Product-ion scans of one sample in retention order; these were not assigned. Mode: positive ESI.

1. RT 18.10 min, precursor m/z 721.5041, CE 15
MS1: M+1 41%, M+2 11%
135.090:571
248.242:555
339.357:999
430.956:634
439.321:729
451.370:698
499.172:619
523.429:555
533.233:634
706.879:555

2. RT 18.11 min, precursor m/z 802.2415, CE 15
114.890:590
184.074:747
261.915:556
343.013:677
510.406:747
523.469:608
613.470:677
685.201:677
774.652:999
798.900:677

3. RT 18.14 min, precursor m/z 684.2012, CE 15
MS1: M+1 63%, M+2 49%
147.066:277
207.033:294
221.084:396
266.999:243
281.051:226
341.017:999
342.018:328
355.070:339
429.088:501
430.088:207

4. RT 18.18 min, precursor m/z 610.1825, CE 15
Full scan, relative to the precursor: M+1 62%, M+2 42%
147.067:171
221.085:351
266.999:562
268.003:121
281.051:451
326.962:134
355.070:999
356.070:309
357.067:241
400.980:167

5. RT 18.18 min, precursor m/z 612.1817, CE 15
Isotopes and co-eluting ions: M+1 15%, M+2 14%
221.084:758
222.085:337
266.998:562
267.998:599
268.996:318
281.051:865
282.053:339
355.068:703
356.071:904
357.067:999

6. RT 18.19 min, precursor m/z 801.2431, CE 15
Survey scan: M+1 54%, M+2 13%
119.087:688
246.187:578
335.300:622
342.800:999
413.035:888
499.098:599
511.417:733
517.400:733
579.539:777
775.675:933

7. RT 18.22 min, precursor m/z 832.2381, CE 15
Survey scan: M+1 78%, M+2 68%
147.066:287
207.033:193
221.085:504
267.000:304
281.051:845
282.053:164
341.017:252
355.069:999
356.070:321
832.239:147

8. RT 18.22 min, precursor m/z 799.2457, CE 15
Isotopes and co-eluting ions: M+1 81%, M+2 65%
125.009:999
184.072:191
228.261:287
496.605:268
628.436:277
723.715:201
747.208:234
761.562:291
766.134:301
772.631:196

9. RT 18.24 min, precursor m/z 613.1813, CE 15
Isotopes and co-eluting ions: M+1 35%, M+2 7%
221.082:406
266.997:570
267.997:639
269.001:310
281.050:401
355.067:338
356.070:558
357.067:999
358.065:359
401.979:326

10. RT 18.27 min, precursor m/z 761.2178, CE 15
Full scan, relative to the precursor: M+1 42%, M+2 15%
147.066:392
207.033:347
221.083:309
281.051:999
282.052:588
283.048:979
284.052:256
342.017:260
343.015:429
761.210:228

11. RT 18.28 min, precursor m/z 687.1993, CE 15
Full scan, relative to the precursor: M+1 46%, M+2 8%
207.032:345
341.017:999
342.014:353
343.015:786
343.022:385
356.071:364
357.069:405
430.088:336
431.092:337
432.086:355

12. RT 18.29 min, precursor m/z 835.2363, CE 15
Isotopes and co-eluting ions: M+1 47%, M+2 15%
221.086:476
266.997:404
281.052:767
283.048:494
355.064:315
355.072:592
356.071:669
357.068:999
358.069:316
835.233:397

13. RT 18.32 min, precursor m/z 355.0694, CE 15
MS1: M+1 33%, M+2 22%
184.114:192
250.075:188
250.967:432
254.923:188
266.999:999
324.987:834
327.962:197
332.046:205
339.174:271
341.022:258

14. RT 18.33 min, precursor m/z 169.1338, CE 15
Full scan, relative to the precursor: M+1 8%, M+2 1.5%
116.056:563
124.041:472
126.091:418
128.041:363
129.070:418
154.981:599
169.136:999

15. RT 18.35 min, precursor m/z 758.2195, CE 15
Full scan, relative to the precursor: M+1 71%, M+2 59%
147.066:195
207.033:210
221.085:245
281.051:999
282.052:259
326.964:151
341.018:457
342.018:140
355.070:194
415.035:174

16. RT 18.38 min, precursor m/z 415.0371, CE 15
171.830:64
261.096:67
312.952:81
326.964:999
327.968:151
328.972:64
329.962:87
384.952:136
400.983:125
415.039:134

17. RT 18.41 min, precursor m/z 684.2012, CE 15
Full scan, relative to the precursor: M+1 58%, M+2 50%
147.066:195
207.033:387
221.085:360
267.000:256
341.018:999
342.018:346
343.015:231
355.070:376
429.088:450
430.088:205

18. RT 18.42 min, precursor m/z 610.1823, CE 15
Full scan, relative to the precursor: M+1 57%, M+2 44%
147.066:178
221.085:460
266.999:866
281.052:429
282.052:144
326.965:212
355.069:999
356.070:431
357.068:173
400.984:252

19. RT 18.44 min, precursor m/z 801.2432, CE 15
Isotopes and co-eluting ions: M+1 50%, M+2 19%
157.902:999
252.809:52
265.202:39
281.049:53
296.294:53
298.831:49
414.374:68
538.432:41
568.979:47
715.384:49

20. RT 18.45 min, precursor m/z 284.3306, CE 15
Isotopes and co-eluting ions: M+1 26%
159.098:71
185.098:74
200.971:85
222.935:88
230.035:78
250.968:437
251.968:129
266.997:192
268.000:98
284.332:999

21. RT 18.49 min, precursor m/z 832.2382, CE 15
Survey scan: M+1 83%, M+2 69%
147.066:202
221.084:506
267.000:356
281.051:762
341.016:225
355.069:999
356.070:426
357.067:149
400.983:149
832.240:182

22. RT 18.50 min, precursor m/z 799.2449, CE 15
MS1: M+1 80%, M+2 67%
149.974:999
200.090:966
317.152:366
335.876:408
355.072:433
361.308:491
477.016:433
512.451:375
736.257:383
782.052:416

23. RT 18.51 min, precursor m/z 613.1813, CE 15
222.085:420
223.081:419
268.001:257
268.999:357
281.052:457
283.054:567
356.069:472
357.065:999
357.076:333
358.063:474

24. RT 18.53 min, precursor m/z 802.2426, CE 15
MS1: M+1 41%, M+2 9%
153.131:555
373.804:688
508.151:688
539.592:666
581.859:821
599.491:710
618.782:710
632.490:688
671.760:644
739.203:999

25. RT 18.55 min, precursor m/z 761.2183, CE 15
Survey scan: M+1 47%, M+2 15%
207.033:268
221.085:332
281.051:999
282.051:567
283.045:421
283.052:360
284.053:336
341.017:231
343.016:400
417.033:248

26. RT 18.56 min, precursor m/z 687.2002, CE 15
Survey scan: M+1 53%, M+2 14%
207.031:348
221.085:476
266.999:235
341.018:652
342.013:235
342.020:279
343.016:999
344.013:302
431.087:572
432.087:264

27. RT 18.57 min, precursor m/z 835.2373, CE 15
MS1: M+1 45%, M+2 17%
147.066:232
221.085:390
266.999:271
281.051:661
283.047:473
341.017:278
355.068:999
356.069:751
357.066:779
358.067:301

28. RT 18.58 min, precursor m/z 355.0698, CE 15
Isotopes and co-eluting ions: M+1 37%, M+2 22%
146.822:657
250.967:699
252.963:276
266.992:267
266.999:999
267.998:341
268.979:302
309.175:302
324.989:381
341.019:323

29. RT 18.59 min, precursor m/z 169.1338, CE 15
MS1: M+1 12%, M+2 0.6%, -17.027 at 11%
124.098:513
129.071:879
133.052:366
169.135:999

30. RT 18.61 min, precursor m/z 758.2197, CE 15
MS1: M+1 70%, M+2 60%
147.066:211
207.033:185
221.084:270
266.999:124
281.051:999
282.051:247
326.965:165
341.017:441
355.069:188
758.218:143

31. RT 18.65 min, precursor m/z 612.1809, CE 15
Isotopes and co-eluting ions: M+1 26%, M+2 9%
221.083:538
266.999:431
268.003:308
268.996:438
281.053:307
283.046:336
355.069:676
356.070:978
357.068:999
402.986:327

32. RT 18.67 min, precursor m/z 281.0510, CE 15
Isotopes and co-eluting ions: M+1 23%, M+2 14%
145.138:300
178.966:400
202.049:465
222.935:999
222.940:358
250.963:801
250.970:966
265.021:422
266.992:557
266.999:784

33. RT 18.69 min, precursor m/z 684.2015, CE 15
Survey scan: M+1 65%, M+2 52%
207.032:327
221.084:333
266.999:255
281.051:283
341.017:999
342.018:342
343.016:212
355.069:254
429.088:475
430.089:209

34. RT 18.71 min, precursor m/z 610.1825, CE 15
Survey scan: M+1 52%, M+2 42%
147.066:265
221.085:408
266.999:613
268.000:169
281.050:490
282.051:108
355.070:999
356.069:295
357.069:216
400.983:144

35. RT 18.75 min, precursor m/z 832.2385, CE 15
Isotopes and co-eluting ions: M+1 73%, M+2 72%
147.067:183
207.033:200
221.085:560
266.999:294
281.051:813
341.016:286
355.070:999
356.071:295
357.065:185
832.240:159

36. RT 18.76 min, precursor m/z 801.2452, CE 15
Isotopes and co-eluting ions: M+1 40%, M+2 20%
184.068:575
283.255:824
349.216:787
355.064:601
366.978:662
390.364:637
702.132:912
772.732:575
777.073:999
788.956:724

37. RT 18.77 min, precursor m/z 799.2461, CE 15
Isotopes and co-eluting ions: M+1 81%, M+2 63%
184.073:523
276.743:491
428.372:698
437.282:587
488.854:523
552.517:476
641.276:507
671.104:999
719.640:507
793.749:682

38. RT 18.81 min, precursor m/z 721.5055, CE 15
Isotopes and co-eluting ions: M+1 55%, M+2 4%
112.899:476
149.066:460
197.078:412
281.049:444
341.021:460
416.803:428
417.048:999
417.118:666
432.791:349
596.500:412

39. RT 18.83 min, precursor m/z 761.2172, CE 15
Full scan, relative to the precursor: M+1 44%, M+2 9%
147.066:311
207.031:247
221.085:392
281.052:999
282.051:566
283.049:897
284.051:232
341.018:297
342.023:358
343.016:387

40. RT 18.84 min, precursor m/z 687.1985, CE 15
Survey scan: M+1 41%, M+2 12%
147.066:270
207.033:425
221.083:342
341.018:332
342.018:563
343.015:999
344.015:403
356.068:214
357.069:431
431.085:544

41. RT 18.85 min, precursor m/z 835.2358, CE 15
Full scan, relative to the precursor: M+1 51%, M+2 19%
147.066:547
221.086:567
223.082:396
267.000:604
281.049:712
282.050:478
355.070:999
356.071:565
357.065:660
835.243:401

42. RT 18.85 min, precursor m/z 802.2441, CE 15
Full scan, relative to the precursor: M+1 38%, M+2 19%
268.003:599
293.810:636
306.271:776
319.207:618
409.756:836
564.170:999
623.621:708
653.615:818
736.037:908
785.610:618

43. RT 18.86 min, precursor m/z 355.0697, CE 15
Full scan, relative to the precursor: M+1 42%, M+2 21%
178.966:86
250.965:412
251.971:229
267.000:999
267.995:99
269.000:235
324.987:743
327.004:94
341.018:224
341.294:86

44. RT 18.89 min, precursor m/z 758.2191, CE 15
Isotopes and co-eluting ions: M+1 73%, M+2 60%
147.066:206
207.033:217
221.085:234
281.051:999
282.052:276
283.047:142
326.966:156
341.017:473
342.017:154
355.070:223

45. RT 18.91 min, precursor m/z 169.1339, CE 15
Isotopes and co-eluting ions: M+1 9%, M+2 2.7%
111.052:859
111.056:496
138.065:562
141.071:999
153.139:500
169.136:749

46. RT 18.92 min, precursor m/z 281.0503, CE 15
178.965:509
180.965:405
196.975:341
206.999:382
222.935:370
248.989:567
250.965:491
250.979:770
265.016:376
266.999:999

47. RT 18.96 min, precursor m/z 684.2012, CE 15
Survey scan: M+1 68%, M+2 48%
207.033:385
221.084:415
266.999:307
281.051:278
341.017:999
342.019:408
343.014:290
355.069:395
429.088:492
430.089:250

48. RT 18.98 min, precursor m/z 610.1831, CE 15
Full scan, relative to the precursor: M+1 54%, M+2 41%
147.067:127
221.085:481
266.999:712
268.000:193
281.050:512
355.070:999
356.068:272
356.077:128
357.070:123
400.984:249

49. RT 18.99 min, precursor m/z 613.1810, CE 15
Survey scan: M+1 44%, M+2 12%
222.086:600
223.079:618
224.084:456
266.997:756
281.049:725
282.049:683
355.071:921
356.071:717
357.062:999
358.062:838

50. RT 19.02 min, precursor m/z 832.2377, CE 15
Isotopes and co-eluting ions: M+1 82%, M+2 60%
147.065:178
207.031:197
221.084:394
266.999:301
281.051:808
282.051:186
341.018:266
355.069:999
356.068:296
832.239:145

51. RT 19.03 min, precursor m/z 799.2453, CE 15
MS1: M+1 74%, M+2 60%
112.893:118
184.071:155
281.056:98
301.163:98
310.088:115
343.027:101
368.314:93
534.237:999
601.614:239
604.153:751

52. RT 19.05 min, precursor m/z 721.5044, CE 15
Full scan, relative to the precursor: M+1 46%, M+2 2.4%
153.093:92
177.966:999
221.082:90
316.315:234
319.297:107
575.497:92
596.044:95
687.560:139
693.395:90
705.462:98

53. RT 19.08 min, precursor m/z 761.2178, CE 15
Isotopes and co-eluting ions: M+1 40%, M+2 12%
147.067:334
148.068:260
281.051:999
282.047:246
282.054:598
283.049:740
341.018:340
342.021:259
343.015:389
761.211:256

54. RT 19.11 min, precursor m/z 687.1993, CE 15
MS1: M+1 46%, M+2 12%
147.066:236
221.085:386
223.080:345
341.018:746
342.020:560
343.016:999
344.018:417
357.068:456
430.088:265
431.085:469

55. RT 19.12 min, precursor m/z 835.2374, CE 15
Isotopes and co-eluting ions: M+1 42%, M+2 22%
147.066:321
221.082:351
222.085:433
223.082:442
281.050:791
282.050:401
283.052:345
355.069:920
356.070:486
357.066:999

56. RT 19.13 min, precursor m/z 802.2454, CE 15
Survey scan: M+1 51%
139.071:644
155.128:910
212.855:733
221.085:666
357.067:599
373.280:644
407.246:621
417.371:599
766.566:644
769.481:999

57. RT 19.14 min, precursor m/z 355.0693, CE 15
103.075:398
136.058:291
250.966:999
250.972:494
266.995:523
267.002:394
268.012:349
324.983:361
326.964:313
341.019:681

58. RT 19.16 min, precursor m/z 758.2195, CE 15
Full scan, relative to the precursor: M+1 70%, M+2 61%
147.066:184
207.031:167
221.084:305
281.051:999
282.052:290
326.966:180
341.018:406
355.069:177
415.036:162
503.106:160

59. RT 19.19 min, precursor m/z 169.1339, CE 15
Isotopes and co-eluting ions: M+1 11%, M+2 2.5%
117.058:999
143.063:406
143.082:643
154.146:593
160.884:390
167.073:356

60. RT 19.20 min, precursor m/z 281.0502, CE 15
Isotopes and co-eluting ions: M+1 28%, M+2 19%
157.068:243
182.096:263
208.170:237
236.947:256
248.987:487
250.969:307
250.987:314
251.965:403
265.014:419
267.000:999

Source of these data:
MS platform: Waters SYNAPT G2-S
